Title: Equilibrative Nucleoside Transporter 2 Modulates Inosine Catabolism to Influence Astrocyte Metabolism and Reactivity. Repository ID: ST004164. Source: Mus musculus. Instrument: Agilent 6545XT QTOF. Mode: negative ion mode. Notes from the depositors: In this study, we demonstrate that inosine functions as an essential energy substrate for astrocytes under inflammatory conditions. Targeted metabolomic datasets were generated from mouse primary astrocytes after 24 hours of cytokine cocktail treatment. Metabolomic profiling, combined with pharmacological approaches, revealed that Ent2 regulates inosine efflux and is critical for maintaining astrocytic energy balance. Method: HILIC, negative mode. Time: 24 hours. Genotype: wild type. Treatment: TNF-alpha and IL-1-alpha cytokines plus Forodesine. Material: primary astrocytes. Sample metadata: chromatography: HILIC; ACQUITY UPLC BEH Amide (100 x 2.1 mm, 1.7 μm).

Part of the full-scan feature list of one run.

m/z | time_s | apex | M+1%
85.0 | 421 | 4.7e2 | -
79.0 | 422 | 2.5e3 | -
234.0 | 430 | 3.8e2 | -
62.0 | 431 | 5.2e2 | -
79.0 | 438 | 2.0e3 | -
234.0 | 440 | 3.8e2 | -
85.0 | 442 | 4.9e2 | -
79.0 | 443 | 2.2e3 | -
59.0 | 444 | 7.3e2 | -
265.1 | 447 | 5.1e2 | -
156.9 | 447 | 4.5e2 | -
232.9 | 448 | 1.5e3 | -
85.0 | 451 | 4.3e2 | -
234.0 | 452 | 4.6e2 | -
79.0 | 453 | 1.7e3 | -
1239.9 | 456 | 4.8e2 | -
1239.6 | 457 | 5.7e2 | -
1239.4 | 457 | 3.8e2 | 108
167.0 | 458 | 4.4e2 | -
234.0 | 460 | 4.1e2 | -
79.0 | 461 | 1.6e3 | -
85.0 | 461 | 4.2e2 | -
79.0 | 464 | 1.5e3 | -
87.0 | 470 | 9.1e2 | -
79.0 | 471 | 1.3e3 | -
116.9 | 476 | 4.0e2 | -
79.0 | 480 | 1.3e3 | -
79.0 | 487 | 1.3e3 | -
85.0 | 488 | 5.4e2 | -
191.0 | 493 | 1.0e3 | -
79.0 | 496 | 1.2e3 | -
62.0 | 505 | 4.5e2 | -
80.9 | 505 | 3.9e2 | -
79.0 | 507 | 1.1e3 | -
189.0 | 508 | 4.4e2 | -
85.0 | 510 | 5.1e2 | -
111.0 | 511 | 5.9e2 | -
417.1 | 511 | 4.4e2 | -
176.9 | 514 | 4.8e2 | -
234.9 | 515 | 4.4e2 | -
79.0 | 520 | 1.2e3 | -
435.1 | 520 | 1.1e3 | -
164.0 | 521 | 6.0e2 | -
83.0 | 526 | 4.0e2 | -
477.7 | 529 | 3.9e2 | -
154.9 | 530 | 8.3e3 | -
173.0 | 531 | 1.1e4 | -
683.3 | 531 | 1.6e3 | 27
119.0 | 532 | 2.9e3 | -
175.0 | 533 | 7.4e2 | -
79.0 | 534 | 9.4e2 | -
155.9 | 534 | 8.6e2 | -
156.9 | 535 | 5.8e2 | -
197.0 | 536 | 2.2e3 | -
179.0 | 536 | 5.7e2 | -
95.0 | 537 | 2.2e3 | -
79.0 | 538 | 8.9e2 | -
136.9 | 538 | 2.4e3 | -
174.0 | 540 | 9.6e2 | -
79.0 | 542 | 1.1e3 | -
79.0 | 544 | 9.1e2 | -
79.0 | 546 | 9.6e2 | -
83.0 | 547 | 4.1e2 | -
483.4 | 547 | 4.1e2 | -
62.0 | 547 | 4.1e2 | -
234.9 | 554 | 3.7e2 | -
79.0 | 565 | 1.1e3 | -
197.0 | 570 | 1.8e3 | -
260.1 | 572 | 3.8e2 | -
79.0 | 573 | 1.1e3 | -
396.9 | 575 | 4.0e2 | -
233.9 | 575 | 4.7e2 | -
233.0 | 577 | 4.1e2 | -
79.0 | 578 | 9.0e2 | -
469.1 | 583 | 3.7e2 | -
167.0 | 583 | 4.8e2 | -
97.0 | 585 | 3.9e2 | -
344.0 | 590 | 3.8e2 | -
120.0 | 593 | 4.0e2 | -
79.0 | 594 | 9.4e2 | -
66.0 | 596 | 3.8e2 | -
484.1 | 597 | 4.1e2 | -
469.1 | 600 | 4.2e2 | -
79.0 | 601 | 9.7e2 | -
120.0 | 605 | 4.5e2 | -
85.0 | 606 | 3.9e2 | -
79.0 | 608 | 8.8e2 | -
234.9 | 609 | 4.2e2 | -
467.2 | 609 | 3.7e2 | -
197.0 | 609 | 1.8e3 | -
303.5 | 610 | 5.2e2 | -
484.1 | 611 | 4.1e2 | -
79.0 | 613 | 9.4e2 | -
489.4 | 614 | 3.8e2 | -
79.0 | 616 | 8.4e2 | -
617.1 | 618 | 3.9e2 | -
120.0 | 618 | 4.3e2 | -
466.8 | 620 | 3.8e2 | -
79.0 | 622 | 9.0e2 | -
544.4 | 624 | 4.0e2 | -
120.0 | 624 | 3.8e2 | -
344.0 | 625 | 3.8e2 | -
79.0 | 626 | 8.9e2 | -
463.1 | 627 | 4.2e2 | -
120.0 | 629 | 4.3e2 | -
467.1 | 629 | 4.0e2 | -
79.0 | 630 | 7.9e2 | -
197.0 | 631 | 1.7e3 | -
466.9 | 635 | 3.9e2 | -
79.0 | 636 | 1.0e3 | -
120.0 | 636 | 4.8e2 | -
467.0 | 636 | 4.1e2 | -
120.0 | 637 | 4.3e2 | -
463.0 | 638 | 4.7e2 | -
79.0 | 639 | 9.3e2 | -
194.9 | 641 | 7.7e2 | -
462.7 | 642 | 3.8e2 | -
120.0 | 644 | 3.7e2 | -
120.0 | 651 | 4.6e2 | -
79.0 | 651 | 7.9e2 | -
463.1 | 652 | 5.3e2 | -
120.0 | 653 | 3.9e2 | -
467.1 | 654 | 4.7e2 | -
77.0 | 657 | 1.1e4 | -
463.0 | 658 | 4.3e2 | -
456.1 | 660 | 4.4e2 | -
232.9 | 660 | 2.5e3 | -
197.0 | 660 | 1.9e3 | -
120.0 | 660 | 4.4e2 | -
208.0 | 661 | 4.4e2 | -
466.8 | 662 | 5.4e2 | -
79.0 | 664 | 8.8e2 | -
78.0 | 665 | 7.7e2 | -
396.9 | 667 | 4.4e2 | -
208.0 | 667 | 4.0e2 | -
463.1 | 668 | 5.0e2 | -
120.0 | 669 | 4.7e2 | -
120.0 | 673 | 4.9e2 | -
265.1 | 674 | 9.0e2 | -
467.3 | 675 | 3.8e2 | -
147.0 | 676 | 8.6e2 | -
463.0 | 677 | 7.0e2 | -
456.0 | 677 | 5.3e2 | -
66.0 | 677 | 4.3e2 | -
373.1 | 677 | 4.2e2 | -
396.9 | 678 | 5.6e2 | -
120.0 | 678 | 5.4e2 | -
462.6 | 678 | 4.2e2 | -
467.3 | 678 | 4.1e2 | -
79.0 | 679 | 9.5e2 | -
292.9 | 680 | 9.4e2 | -
257.0 | 680 | 6.8e2 | -
396.9 | 680 | 7.0e2 | -
233.0 | 680 | 4.5e2 | -
120.0 | 681 | 5.5e2 | -
455.9 | 681 | 4.4e2 | -
463.1 | 681 | 6.4e2 | -
163.1 | 682 | 4.6e2 | -
197.0 | 683 | 1.6e3 | -
258.9 | 683 | 7.4e2 | -
352.4 | 683 | 3.9e2 | -
62.0 | 683 | 3.8e2 | -
360.9 | 684 | 5.0e2 | -
451.6 | 684 | 4.1e2 | -
336.9 | 684 | 1.9e3 | 24
79.0 | 685 | 8.7e2 | -
467.0 | 685 | 6.7e2 | -
120.0 | 685 | 5.3e2 | -
623.1 | 685 | 4.7e2 | -
445.1 | 685 | 4.4e2 | -
434.1 | 685 | 3.8e2 | -
121.0 | 686 | 2.1e3 | -
463.0 | 686 | 5.4e2 | -
272.1 | 686 | 4.6e2 | -
335.9 | 686 | 5.2e2 | -
396.4 | 686 | 4.1e2 | -
425.6 | 686 | 3.7e2 | -
435.1 | 687 | 3.1e3 | 24
303.5 | 687 | 7.8e2 | -
344.0 | 687 | 4.6e2 | -
197.0 | 688 | 1.5e3 | -
426.1 | 688 | 8.0e2 | -
79.0 | 688 | 6.8e2 | -
462.7 | 688 | 5.1e2 | -
550.1 | 688 | 4.5e2 | -
252.0 | 689 | 1.0e3 | -
489.1 | 689 | 5.1e2 | -
456.1 | 689 | 7.1e2 | -
281.1 | 689 | 4.5e2 | -
484.1 | 690 | 7.7e2 | -
372.1 | 690 | 4.5e2 | -
397.0 | 690 | 4.9e2 | -
301.0 | 691 | 5.9e2 | -
259.6 | 691 | 1.7e3 | -
463.0 | 691 | 7.0e2 | -
445.0 | 691 | 4.2e2 | -
251.0 | 692 | 4.6e2 | -
347.1 | 692 | 4.2e2 | -
79.0 | 693 | 4.5e2 | -
234.0 | 693 | 7.2e2 | -
